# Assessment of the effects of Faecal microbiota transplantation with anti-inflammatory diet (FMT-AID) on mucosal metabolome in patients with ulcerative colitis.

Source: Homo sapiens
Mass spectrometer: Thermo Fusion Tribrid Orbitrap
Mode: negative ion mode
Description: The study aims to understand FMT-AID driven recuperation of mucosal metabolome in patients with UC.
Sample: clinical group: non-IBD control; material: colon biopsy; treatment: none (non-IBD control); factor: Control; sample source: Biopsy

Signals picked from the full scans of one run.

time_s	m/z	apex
248	251.0787	5.6e4
248	142.0508	3.3e4
248	207.0776	1.9e4
248	102.0195	1.8e4
248	275.0652	1.6e4
248	190.0509	1.2e4
248	633.0872	8.1e3
248	443.8656	7.6e3
248	240.0515	7.3e3
248	419.9877	6.8e3
248	508.8767	6.3e3
248	418.0299	5.3e3
249	114.9339	6.7e4
249	315.0837	2.2e4
249	257.0781	2.0e4
249	73.9704	1.2e4
249	162.9337	1.1e4
249	286.9085	8.2e3
249	425.9971	7.8e3
249	309.8702	7.5e3
249	309.8566	6.2e3
249	158.8930	6.1e3
249	219.9313	5.9e3
249	300.9024	5.7e3
249	225.1134	5.3e3
251	587.1261	5.6e4
251	303.0836	3.3e4
251	146.9232	2.7e4
251	154.9749	1.7e4
251	231.0447	1.4e4
251	328.9040	1.0e4
251	410.0320	1.0e4
251	344.0404	9.7e3
251	434.0721	8.6e3
251	140.0117	8.2e3
251	137.0355	7.9e3
251	320.0736	7.7e3
251	252.9165	6.3e3
251	299.9193	6.2e3
251	187.0724	6.0e3
253	571.1312	7.1e4
253	616.0916	4.2e4
253	446.9061	1.1e4
253	238.9969	9.6e3
253	356.8307	8.3e3
253	325.9013	7.4e3
255	299.0539	1.2e4
255	89.0340	1.2e4
255	246.9681	1.2e4
255	139.0035	1.1e4
255	112.0402	8.3e3
255	174.9605	6.5e3
255	287.9056	4.8e3
256	158.9409	1.9e4
256	433.1231	1.5e4
256	112.9874	1.1e4
256	328.0455	1.0e4
256	161.8940	8.0e3
256	294.9838	6.5e3
256	114.0559	5.1e3
258	337.0445	2.8e4
258	196.9855	2.1e4
258	354.1058	1.5e4
258	261.0552	1.4e4
258	573.1800	9.5e3
258	150.0262	6.5e3
258	148.9389	5.5e3
260	643.1172	7.5e4
260	277.0865	3.1e4
260	204.9425	3.0e4
260	426.0690	2.2e4
260	205.0354	1.4e4
260	187.0612	8.8e3
260	481.0707	7.9e3
260	444.9691	7.3e3
260	484.9576	7.0e3
262	159.9390	8.6e4
262	450.1554	3.2e4
262	161.0818	3.1e4
262	298.0699	2.6e4
262	422.9874	2.6e4
262	404.9823	2.4e4
262	360.0717	2.0e4
262	310.0022	1.8e4
262	245.1144	1.5e4
262	497.9922	1.4e4
262	665.0993	1.3e4
262	472.9696	1.3e4
262	158.0458	1.3e4
262	217.1194	1.2e4
262	265.0045	1.1e4
262	318.0100	1.1e4
262	379.9901	1.0e4
262	142.9248	9.7e3
262	351.0054	6.9e3
264	354.9998	6.3e4
264	362.0173	5.3e4
264	300.0467	4.8e4
264	474.0733	4.7e4
264	161.9356	4.1e4
264	312.0025	3.1e4
264	376.1187	2.9e4
264	138.9874	2.6e4
264	428.0679	2.6e4
264	300.1818	2.6e4
264	430.0047	2.5e4
264	249.0494	2.3e4
264	238.9129	2.0e4
264	376.9817	2.0e4
264	351.0561	1.5e4
264	436.1397	1.2e4
264	436.0216	1.1e4
264	490.9746	9.9e3
264	360.9563	9.7e3
264	180.0666	9.3e3
264	353.0206	8.0e3
264	237.0617	6.9e3
264	213.1245	6.8e3
265	565.0481	3.6e4
265	358.9767	1.8e4
265	368.0343	1.5e4
265	609.1082	1.3e4
265	376.0864	1.3e4
265	368.1692	1.2e4
265	313.9980	1.2e4
265	154.0509	1.1e4
265	184.9930	8.9e3
265	168.9906	8.2e3
265	346.1873	7.7e3
265	115.0035	7.3e3
265	147.0450	6.8e3
265	173.0455	6.3e3
267	296.1002	1.8e4
267	201.1132	6.1e3
269	405.0360	8.1e4
269	422.0262	4.7e4
269	118.9267	3.7e4
269	395.0071	2.6e4
269	418.0135	1.6e4
269	171.9469	9.2e3
269	154.9961	9.1e3
269	225.1133	6.2e3
269	174.9821	5.6e3
271	366.1309	1.8e4
271	426.0224	1.0e4
271	476.0933	6.9e3
271	91.2349	6.4e3
271	90.7730	6.2e3
272	91.0132	4.3e4
272	91.0059	4.0e4
272	673.0797	1.8e4
272	232.9351	8.8e3
272	470.2260	7.8e3
272	160.9764	7.1e3
274	287.0887	8.2e4
274	303.9137	4.6e4
274	90.9933	3.1e4
274	652.1013	2.6e4
274	297.0842	2.6e4
274	241.0831	2.5e4
274	294.0846	2.4e4
274	304.0789	2.1e4
274	277.0599	2.0e4
274	309.1116	1.8e4
274	272.9674	9.9e3
274	356.8308	9.1e3
274	150.9803	7.1e3
274	167.0349	6.9e3
274	103.9200	6.8e3
274	306.0767	6.4e3
274	123.9463	6.0e3
274	248.0780	5.9e3
276	91.0130	3.9e4
276	146.9232	3.6e4
276	160.9391	1.0e4
276	352.1147	9.6e3
276	668.0957	8.9e3
276	309.8566	7.9e3
276	112.0232	7.7e3
278	246.8866	2.7e4
278	307.8907	2.6e4
278	219.0875	1.1e4
278	433.8717	8.9e3
278	309.8702	7.9e3
278	163.8973	7.8e3
278	329.8386	6.9e3
280	595.1425	5.7e4
280	90.9938	4.3e4
280	326.1248	2.1e4
280	291.8838	1.5e4
280	254.9170	1.5e4
280	437.8487	1.3e4
280	162.9337	1.2e4
280	299.0635	1.1e4
280	447.1922	9.1e3
280	284.9913	8.8e3
280	293.1146	8.5e3
280	231.1351	7.9e3
280	320.8865	7.1e3
280	162.9397	6.9e3
280	91.0990	6.1e3
280	201.1132	5.7e3
280	231.8713	5.4e3
280	166.0590	5.3e3
281	611.1365	2.3e4
281	214.0487	2.2e4
281	201.1245	1.5e4
281	89.0149	1.4e4
281	640.1027	1.2e4
281	112.9720	9.2e3
281	135.9019	9.0e3
281	252.9035	8.9e3
281	174.9302	6.3e3
283	225.0881	4.2e4
283	689.0745	5.2e3
285	267.0737	5.3e4
285	187.1088	2.7e4
285	449.5883	1.2e4
285	187.0612	1.1e4
285	143.9353	9.5e3
285	297.9009	7.2e3
285	150.9823	6.7e3
285	252.9164	6.6e3
285	314.1360	6.6e3
285	150.0262	5.2e3
287	278.1069	6.9e4
287	222.9848	1.4e4
287	237.9304	1.1e4
287	346.0944	7.6e3
287	144.0301	5.7e3
287	188.8876	5.3e3
288	221.0932	3.6e4
288	423.0019	1.5e4
288	344.0712	1.4e4
288	309.1129	1.3e4
288	359.8712	1.1e4
288	175.0611	8.2e3
288	277.8769	8.0e3
288	311.8336	7.6e3
288	334.1410	6.8e3
288	394.8914	5.5e3
290	263.0093	7.3e4
290	335.8911	6.2e4
290	403.1448	5.9e4
290	368.1694	2.1e4
290	342.1057	1.7e4
290	300.1818	1.6e4
290	118.9326	1.4e4
290	376.0667	1.4e4
290	153.0192	1.2e4
290	471.1323	1.2e4
290	596.1266	9.5e3
290	389.0687	7.3e3
290	145.9416	7.2e3
290	146.0458	6.9e3
290	137.9910	6.2e3
292	418.1291	2.2e4
292	259.1301	1.8e4
292	115.0035	5.8e3
292	362.8753	5.0e3
294	221.1031	4.4e4
294	404.0154	4.1e4
294	387.0255	3.6e4
294	400.0029	2.7e4
294	245.1144	1.4e4
294	89.0148	1.1e4
294	224.9993	8.7e3
296	286.0910	5.5e4
296	352.1040	5.3e4
296	464.2503	2.4e4
296	318.0288	1.1e4
296	277.1195	1.1e4
296	162.9336	1.1e4
296	156.0301	8.8e3
296	385.8678	8.0e3
296	164.8954	5.8e3
297	549.0879	2.9e4
297	352.0587	2.7e4
297	128.9594	2.0e4
297	438.0747	1.5e4
297	275.0887	1.3e4
297	201.9061	8.3e3
297	384.0329	7.2e3
297	155.8740	7.2e3
297	248.0777	7.0e3
297	201.0769	5.9e3
297	253.9189	5.7e3
297	155.0461	4.8e3
299	90.9951	1.3e4
299	181.9766	5.6e3
301	257.9138	3.4e4
301	371.9011	3.0e4
301	184.0615	1.3e4
301	176.9520	1.1e4
301	403.8787	1.1e4
301	582.8812	7.2e3
303	184.9159	3.7e4
303	196.9854	1.7e4
303	186.9037	8.6e3
303	169.0505	8.5e3
303	208.0545	7.1e3
304	180.0302	1.6e4
304	174.9605	8.7e3
304	727.4001	8.7e3
304	424.8182	7.0e3
304	359.8526	6.6e3
304	232.9319	6.3e3
304	170.9427	5.7e3
304	344.0404	5.4e3
306	146.9232	3.4e4
306	588.1102	3.3e4
306	215.0925	8.3e3
306	420.8414	7.8e3
306	76.0119	7.7e3
306	150.9818	7.2e3
306	199.0071	6.2e3
306	178.0509	5.8e3
308	415.2313	9.4e4
308	189.0768	2.9e4
308	157.9009	2.1e4
308	368.8897	6.8e3
308	103.9200	6.6e3
310	112.0232	9.9e3
310	240.9030	9.0e3
312	251.1039	3.3e4
312	176.0386	2.4e4
312	288.1568	1.1e4
312	449.1794	7.9e3
312	147.0662	7.7e3
312	225.0171	7.2e3
312	111.0450	7.2e3
312	174.8871	6.5e3
312	410.0472	6.3e3
312	244.9479	5.9e3
312	215.8686	5.4e3
313	421.8836	1.2e4
313	173.5398	1.0e4
313	330.8994	7.6e3
313	159.9792	6.6e3
313	265.8511	6.4e3
313	248.9096	6.3e3
313	100.9258	6.0e3
313	458.8619	5.8e3
315	185.0431	5.7e4
315	382.1007	5.2e4
315	364.1533	4.3e4
315	482.2163	2.5e4
315	247.0138	1.7e4
315	202.0334	1.3e4
315	180.9125	8.9e3
315	427.8587	8.3e3
317	479.1245	2.2e4
317	286.9085	9.9e3
317	232.9446	8.0e3
317	245.1144	7.9e3
317	314.8740	7.2e3
317	327.8594	7.1e3
317	174.9820	6.9e3
317	689.0744	6.1e3
317	227.1290	5.3e3
319	91.0134	4.2e4
319	221.0932	2.4e4
319	142.9532	1.4e4
319	116.9425	9.5e3
320	167.0325	3.7e4
320	213.0381	1.7e4
320	229.0031	1.5e4
320	235.0201	1.4e4
320	83.0501	1.2e4
320	112.9722	7.7e3
320	346.1623	7.6e3
320	127.0035	6.7e3
320	146.9829	5.6e3
322	326.0470	6.4e4
322	251.1138	2.6e4
322	628.0704	2.1e4
324	339.0576	8.4e4
324	333.0407	7.9e4
324	394.0107	3.4e4
324	401.0281	2.8e4
324	348.0053	2.6e4
324	407.0451	2.3e4
324	469.0156	2.2e4
324	443.9932	1.5e4
324	351.0135	1.4e4
324	537.0033	1.3e4
324	461.9983	1.2e4
324	235.1089	1.0e4
324	475.0324	9.7e3
324	566.0514	8.0e3
324	150.9824	6.3e3
324	197.9632	5.4e3
326	306.0768	2.0e4
326	91.0990	6.3e3
326	130.9835	6.2e3
328	291.1352	5.0e4
328	142.0661	3.5e4
328	90.9936	3.5e4
328	667.0926	3.3e4
328	583.3604	2.6e4
